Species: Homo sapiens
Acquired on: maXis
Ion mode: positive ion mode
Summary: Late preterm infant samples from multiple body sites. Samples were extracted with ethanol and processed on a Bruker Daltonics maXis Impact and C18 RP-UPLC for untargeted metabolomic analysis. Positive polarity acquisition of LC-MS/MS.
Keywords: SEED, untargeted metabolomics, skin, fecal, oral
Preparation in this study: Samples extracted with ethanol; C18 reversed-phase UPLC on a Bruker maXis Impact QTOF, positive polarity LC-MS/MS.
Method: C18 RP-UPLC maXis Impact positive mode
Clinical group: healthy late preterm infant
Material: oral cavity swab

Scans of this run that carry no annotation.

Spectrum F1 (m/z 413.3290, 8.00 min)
{413.330, 100}; {411.368, 14}; {410.480, 5}; {95.088, 4}; {157.103, 4}; {145.103, 3}; {175.117, 3}; {411.314, 3}; {81.070, 3}; {107.086, 3}; {107.050, 2}; {123.119, 2}; {173.136, 2}; {135.123, 2}

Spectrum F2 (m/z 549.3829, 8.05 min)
{549.383, 100}; {337.109, 12}; {546.411, 9}; {547.366, 5}; {547.414, 3}; {338.114, 2}; {233.081, 2}; {546.356, 1}; {142.062, 1}; {545.413, 1}; {421.226, 1}; {547.293, 1}; {546.501, 1}; {133.088, 1}

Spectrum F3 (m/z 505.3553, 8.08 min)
{505.356, 100}; {502.383, 11}; {503.388, 4}; {503.345, 3}; {156.080, 2}; {199.096, 2}; {377.199, 1}; {337.168, 1}; {111.043, 1}; {186.089, 1}; {123.116, 1}

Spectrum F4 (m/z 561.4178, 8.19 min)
{559.421, 100}; {117.092, 13}; {175.134, 7}; {133.085, 6}; {261.111, 6}; {215.131, 6}; {99.083, 6}; {87.044, 6}; {233.179, 5}

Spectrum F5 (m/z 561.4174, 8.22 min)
{559.422, 100}; {558.350, 6}; {99.080, 5}; {117.090, 5}; {79.067, 5}; {251.124, 4}; {325.196, 4}; {347.215, 4}; {233.180, 4}; {337.110, 4}

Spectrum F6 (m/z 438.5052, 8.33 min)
{438.507, 100}; {159.119, 6}; {133.101, 6}; {107.089, 5}; {149.135, 5}; {121.102, 5}; {189.165, 4}; {123.121, 3}

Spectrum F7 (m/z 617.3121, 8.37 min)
{617.312, 100}; {315.100, 30}; {540.012, 17}; {269.137, 14}; {561.254, 12}; {615.442, 11}; {259.036, 10}; {179.069, 9}; {331.096, 9}; {389.175, 8}; {614.431, 8}; {613.923, 7}; {167.071, 6}; {543.236, 6}

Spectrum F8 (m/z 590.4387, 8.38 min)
{587.419, 100}; {588.422, 35}; {117.093, 14}; {411.366, 10}; {209.059, 10}; {379.211, 7}; {87.046, 7}; {175.135, 7}; {180.989, 6}; {533.253, 6}; {99.082, 6}; {397.220, 6}; {143.035, 6}; {108.087, 5}

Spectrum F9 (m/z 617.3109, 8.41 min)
{617.311, 100}; {315.099, 27}; {269.138, 23}; {540.011, 21}; {389.171, 19}; {179.068, 13}; {259.037, 12}; {614.430, 10}; {561.247, 10}; {558.023, 9}; {615.437, 8}; {613.928, 8}; {477.993, 8}; {333.114, 8}

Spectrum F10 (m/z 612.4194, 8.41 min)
{612.421, 100}; {609.342, 4}; {180.991, 4}; {269.138, 3}; {179.068, 3}; {609.409, 3}; {315.100, 3}; {259.035, 3}; {175.133, 3}; {389.256, 2}; {610.349, 2}; {389.172, 2}; {117.092, 2}; {186.127, 2}

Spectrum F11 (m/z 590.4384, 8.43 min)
{587.417, 100}; {588.420, 35}; {117.091, 18}; {87.045, 15}; {175.134, 15}; {157.125, 12}; {99.081, 10}; {115.076, 7}; {337.107, 6}; {411.372, 6}; {108.087, 5}

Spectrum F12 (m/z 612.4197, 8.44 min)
{612.419, 100}; {609.416, 5}; {117.093, 5}; {389.257, 4}; {609.355, 4}; {505.336, 4}; {315.102, 4}; {447.300, 3}; {610.347, 3}; {563.380, 2}; {609.908, 2}; {133.086, 2}; {311.297, 2}; {175.134, 2}
